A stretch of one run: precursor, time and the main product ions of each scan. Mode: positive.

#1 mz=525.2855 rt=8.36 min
525.2871, 100
363.1781, 30
338.6826, 16
268.1660, 22
266.1329, 18
264.8763, 19
248.9006, 16
129.0617, 17
110.0703, 32
96.0853, 16

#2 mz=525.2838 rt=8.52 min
525.2866, 100
468.7067, 18
378.7497, 19
376.3396, 19
304.0852, 19
245.0773, 22
244.1332, 25
217.1187, 29
173.1260, 30
129.1019, 19

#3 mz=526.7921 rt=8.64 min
525.2920, 100
505.2663, 13
463.2268, 13
460.8939, 16
439.8453, 13
248.8964, 20
211.1454, 15
155.0833, 16
153.1055, 13
147.0774, 18

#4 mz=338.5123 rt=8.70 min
314.1571, 18
297.0503, 20
271.0741, 32
245.1299, 17
244.1660, 30
227.0105, 20
147.1110, 47
130.0851, 22
120.0815, 19
110.0709, 100

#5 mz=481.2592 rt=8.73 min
481.2632, 100
433.7141, 14
381.8781, 15
342.1768, 21
271.0690, 14
183.1476, 16
174.9020, 15
141.1042, 18
129.1019, 25
110.0701, 13

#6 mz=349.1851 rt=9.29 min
349.1856, 100
311.0599, 21
285.0849, 40
269.0771, 17
250.1313, 17
247.0856, 18
227.0128, 18
213.0356, 17
170.9918, 17
128.8969, 16

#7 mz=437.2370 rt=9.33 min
437.2331, 100
414.3473, 10
354.9359, 10
352.8493, 10
348.0379, 10
346.8819, 12
311.1644, 11
304.0271, 11
303.8781, 10
129.1040, 26

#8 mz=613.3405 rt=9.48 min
613.3433, 100
488.4674, 11
453.1789, 10
366.7204, 10
353.2082, 12
335.8900, 11
333.9184, 11
226.2021, 10
211.1427, 15
129.1050, 10

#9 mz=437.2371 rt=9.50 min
437.2346, 100
435.2070, 11
362.3746, 10
342.2072, 10
312.1695, 9
259.1394, 15
172.0971, 12
166.0626, 18
129.1046, 21
110.0731, 11

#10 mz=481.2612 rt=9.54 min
481.2623, 100
439.2428, 9
279.1557, 12
249.1075, 10
211.1439, 14
191.0834, 10
186.1233, 10
175.1229, 12
172.0996, 11
129.1008, 13

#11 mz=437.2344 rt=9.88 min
437.2349, 100
351.1337, 12
260.0905, 12
248.0074, 15
238.9570, 12
219.1778, 15
190.0680, 12
141.9630, 13
120.0806, 13
103.0521, 20

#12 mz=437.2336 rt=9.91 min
437.2339, 100
320.9301, 10
314.6581, 11
255.0657, 11
251.0876, 11
231.0284, 11
172.0971, 14
165.0169, 10
158.0823, 18
157.1039, 10

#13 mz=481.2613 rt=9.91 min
481.2605, 100
342.2140, 11
330.1688, 7
290.1618, 7
240.0872, 8
215.0332, 7
186.1095, 7
175.9817, 7
110.0738, 9
109.9708, 7

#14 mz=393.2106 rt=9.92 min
393.2083, 100
391.2110, 12
327.1588, 16
311.1675, 17
311.0717, 12
301.9876, 13
274.0181, 13
231.0495, 12
208.0973, 15
107.0512, 13

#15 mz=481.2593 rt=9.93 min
481.2607, 100
421.7436, 12
377.8340, 12
343.0890, 11
331.1230, 13
305.1646, 11
235.0215, 11
189.0579, 12
172.0948, 36
139.0974, 12

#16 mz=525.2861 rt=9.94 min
525.2856, 100
521.8077, 11
441.7285, 13
438.2886, 13
405.1807, 10
215.1177, 11
197.1508, 10
184.1513, 11
181.0944, 10
165.0271, 11

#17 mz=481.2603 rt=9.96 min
481.2609, 100
413.6997, 10
389.8245, 11
360.9829, 9
308.8286, 10
297.0624, 9
292.1630, 12
258.0522, 9
233.0481, 9
172.0963, 10

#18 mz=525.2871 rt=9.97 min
525.2885, 100
392.8917, 8
349.0061, 8
346.0305, 9
301.3293, 8
173.1053, 8
172.0947, 12
144.0667, 9
132.0906, 8
110.0750, 9

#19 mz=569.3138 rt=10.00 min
569.3123, 100
437.2114, 11
432.7010, 12
327.1381, 12
268.1110, 12
186.1203, 12
183.1519, 12
172.0980, 13
159.0056, 11
129.1202, 13

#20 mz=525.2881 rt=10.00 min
525.2894, 100
505.3122, 12
439.3296, 14
423.9918, 12
361.1075, 12
352.7070, 13
292.1663, 13
233.0510, 12
212.1195, 14
110.0729, 14

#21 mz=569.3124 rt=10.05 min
569.3127, 100
455.2197, 12
349.2733, 12
298.8740, 13
298.1184, 14
261.1395, 13
241.0600, 12
129.1021, 15
95.0862, 13
76.0618, 14

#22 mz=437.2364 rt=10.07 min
437.2360, 100
378.2283, 10
267.1030, 11
252.0240, 12
204.9608, 10
186.1258, 11
172.0981, 15
162.9983, 10
138.1029, 12
103.0541, 11

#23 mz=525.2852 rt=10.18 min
525.2855, 100
486.2454, 7
463.2318, 9
411.2205, 8
254.1234, 7
237.0307, 7
235.0213, 7
140.9980, 7
136.0802, 6
130.0524, 7

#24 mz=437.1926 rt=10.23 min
437.1931, 100
353.1699, 23
321.3644, 19
303.0741, 19
277.9310, 20
237.0033, 22
218.0341, 19
213.1107, 20
212.0977, 20
133.0573, 19

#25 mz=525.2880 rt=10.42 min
525.2883, 100
523.5903, 9
392.2338, 6
357.1483, 7
301.1431, 11
291.2111, 7
254.1007, 9
172.0938, 6
134.0175, 7
111.1118, 7

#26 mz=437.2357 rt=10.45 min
437.2358, 100
315.7979, 9
289.2009, 9
289.1417, 9
237.0585, 9
216.1744, 8
192.0680, 13
184.8875, 8
179.8633, 10
172.0943, 10

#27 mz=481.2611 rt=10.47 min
481.2614, 100
362.1428, 10
293.2067, 10
225.1920, 10
190.9730, 12
187.0406, 10
172.0961, 12
164.9376, 10
120.9832, 10
97.1107, 9

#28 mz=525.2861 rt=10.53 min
525.2861, 100
523.2568, 9
387.2109, 6
359.2212, 7
301.1705, 9
301.1396, 13
184.8861, 10
172.0954, 10
166.9298, 7
143.1637, 7

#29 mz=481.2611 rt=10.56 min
481.2597, 100
343.2239, 9
296.1073, 7
270.1458, 7
268.1175, 7
200.1345, 7
183.0578, 7
173.1008, 7
172.0996, 12
171.8660, 7

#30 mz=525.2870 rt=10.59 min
525.2891, 100
523.3120, 9
522.6190, 10
522.3076, 9
341.2199, 8
302.1450, 15
301.1429, 35
268.9482, 9
212.0415, 8
205.0234, 8

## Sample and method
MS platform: maXis
Run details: run type: blank
Dataset: Cave Bacteria Metabolic Profiling
Tags: Cave Bacteria
